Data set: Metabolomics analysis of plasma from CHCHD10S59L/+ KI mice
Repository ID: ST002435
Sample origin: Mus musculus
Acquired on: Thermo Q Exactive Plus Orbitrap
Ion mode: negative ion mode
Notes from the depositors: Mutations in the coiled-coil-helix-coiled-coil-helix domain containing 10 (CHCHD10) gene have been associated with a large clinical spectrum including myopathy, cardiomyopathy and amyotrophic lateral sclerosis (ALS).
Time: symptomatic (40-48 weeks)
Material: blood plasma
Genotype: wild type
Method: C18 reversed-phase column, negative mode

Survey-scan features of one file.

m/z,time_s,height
239.077,69,6.6e5
101.023,69,3.6e5
86.023,69,4.8e5
505.109,69,8.7e5
233.030,69,5.3e5
622.133,70,4.9e5
72.992,70,4.1e5
274.077,70,8.3e5
445.097,70,5.9e5
248.097,70,7.6e5
290.443,71,3.3e5
145.097,71,4.0e5
163.024,71,6.2e5
86.023,71,5.5e5
291.477,71,5.4e5
87.030,71,4.1e5
58.003,71,4.0e5
259.058,72,5.2e5
103.002,72,5.3e5
111.019,72,4.3e5
460.070,72,4.9e5
209.030,72,4.8e5
86.023,73,5.2e5
233.030,73,4.0e5
403.066,73,6.4e5
586.182,73,4.5e5
72.896,73,3.8e5
71.012,73,3.6e5
290.692,73,4.7e5
186.045,74,5.8e5
87.007,74,8.0e5
418.964,74,6.9e5
110.975,74,5.6e5
86.022,74,4.6e5
143.082,74,4.4e5
58.004,74,4.4e5
290.443,74,2.8e5
90.875,74,2.0e5
145.097,75,7.7e5
291.731,75,5.0e5
